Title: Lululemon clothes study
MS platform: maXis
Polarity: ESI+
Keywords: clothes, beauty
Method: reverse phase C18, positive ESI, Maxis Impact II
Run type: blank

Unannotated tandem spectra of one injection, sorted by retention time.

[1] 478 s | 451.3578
451.353 100
95.085 83
391.331 73
167.074 70
137.134 63
138.127 58
203.182 58
157.103 57
231.033 55
233.156 53
449.322 53
113.129 52
166.123 52
400.023 52

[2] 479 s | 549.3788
549.374 100
158.073 45
273.147 39
165.095 37
503.376 37
517.368 37
156.064 35
547.392 34
205.083 31
546.324 31
547.353 31
133.097 30
205.189 30
239.233 30

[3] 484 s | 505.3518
505.349 100
266.139 8
423.323 8
462.060 8
208.108 8
249.108 8
99.083 7
165.054 7
225.111 7
239.236 7
463.366 7
217.095 7
131.085 6
161.062 6

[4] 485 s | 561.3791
561.374 100
157.121 16
263.156 15
559.380 15
431.202 14
405.263 14
127.065 13
257.245 13
545.383 13
175.128 12
249.108 12
412.365 12
158.973 11
265.140 11

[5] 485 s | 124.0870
124.087 100
82.033 21

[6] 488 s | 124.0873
124.086 100
123.091 22
124.041 20
124.105 16
123.926 10

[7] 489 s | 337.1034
337.105 100
109.103 24
93.070 23
319.186 18
320.239 18
335.152 15
265.140 15
335.181 15

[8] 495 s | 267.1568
267.156 100
249.150 20
76.034 17
209.072 15
249.174 15
215.780 4

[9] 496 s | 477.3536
477.356 100
475.301 38
159.114 33
401.344 25
155.118 23
459.334 22
211.110 19
220.995 18
394.455 18
397.332 18
468.302 18
307.098 18
475.344 18
458.766 15

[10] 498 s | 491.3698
491.370 100
489.344 82
235.129 80
237.145 58
261.115 57
323.024 38
451.302 38
233.120 34
311.296 34
397.205 34
453.398 32
207.124 31
253.097 29
403.348 28

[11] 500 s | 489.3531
489.357 100
233.112 73
234.117 17
471.262 11
487.389 10
251.124 9
453.360 9
324.146 9
277.297 8
473.357 8
487.271 8
273.164 7
363.178 7
487.334 7

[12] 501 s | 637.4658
637.464 100
359.249 18
229.148 13
279.194 13
477.345 10
175.138 10
360.250 10
370.179 10
527.308 10
325.168 9
360.216 8
371.318 8
381.246 8
382.238 8

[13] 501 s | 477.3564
477.354 100
139.114 20
241.102 17
306.163 17
121.102 16
221.119 16
475.226 16
363.171 15
249.149 13
428.242 13
461.363 12
337.127 9
443.270 9
458.288 9

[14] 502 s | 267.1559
267.157 100
250.187 30

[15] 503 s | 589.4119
589.409 100
587.544 34
167.069 26
265.104 25
117.099 22
153.088 22
543.431 21
263.162 20
586.387 20
274.215 20
307.153 18
338.243 18
397.367 18
171.116 17

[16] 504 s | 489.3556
489.358 100
417.253 71
235.131 53
234.143 40
361.196 36
250.071 34
473.325 34
249.055 32
233.116 30
399.128 30
97.066 29
305.139 29
344.339 29
207.099 25

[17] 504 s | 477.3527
477.356 100
223.167 25
169.095 24
330.204 21
419.228 17
362.190 13
131.035 13
222.157 13
400.334 13
475.291 11
193.122 10
474.319 8
284.832 6
96.038 4

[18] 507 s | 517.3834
517.383 100
261.147 53
262.145 35
283.817 30
351.261 29
509.821 29
181.121 26
261.224 25
231.168 24
312.248 24
237.139 22
290.835 20
106.073 20
515.471 20

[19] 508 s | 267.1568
267.156 100
248.141 16
111.117 14

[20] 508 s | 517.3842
517.385 100
263.162 23
515.368 23
505.348 23
148.170 20
161.082 20
122.110 19
183.050 19
262.123 19
362.267 19
261.151 18
245.154 17
96.058 16
498.255 14

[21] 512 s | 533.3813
533.382 100
531.363 9
249.105 7
277.141 7
211.133 7
125.021 6
531.313 6
177.131 6
279.157 6
95.086 6
156.012 6
278.180 6
516.028 6
530.409 6

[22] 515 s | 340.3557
340.359 100
88.080 10
190.904 9
235.027 8
291.156 7
307.224 7
171.103 6
338.064 6
253.180 5
338.199 5
244.871 3
259.323 2

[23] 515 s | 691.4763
691.470 100
689.470 26
688.473 18
504.376 15
295.292 15
243.129 15
557.345 15
602.424 15
371.216 13
647.416 13
123.083 12
128.081 12
136.070 12
163.075 12

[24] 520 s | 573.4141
317.174 100
573.412 85
318.176 35
570.391 21
277.204 19
319.174 18
539.459 16
99.045 16
253.189 15
331.222 15
184.100 14
217.122 14
227.120 14
316.157 14

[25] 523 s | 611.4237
611.424 100
115.113 24
608.938 17
608.418 17
134.091 16
99.049 15
81.033 13
185.111 13
99.075 13
423.359 13
607.457 13
272.191 12
426.379 11
576.288 11

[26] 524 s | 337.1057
337.103 100
335.175 27
335.200 19
285.158 19
332.807 19
296.281 18
145.127 16
279.157 16

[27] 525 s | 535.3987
535.397 100
282.276 59
533.385 38
194.236 27
199.132 27
197.117 26
314.127 25
107.082 24
280.166 24
125.094 22
183.101 22
237.197 21
81.033 20
332.208 20

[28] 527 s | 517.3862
517.385 100
233.115 56
210.078 13
234.122 13
345.359 12
194.131 10
251.128 10
185.953 10
235.129 9
337.108 9
515.299 9
163.148 8
340.062 8
195.127 8

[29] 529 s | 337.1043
337.104 100
226.101 20
213.149 18
335.075 16
322.266 14
335.137 13
335.173 13
174.130 12
335.224 12
267.154 9
250.190 9
334.965 8
219.130 7
308.019 7

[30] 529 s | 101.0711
101.071 100
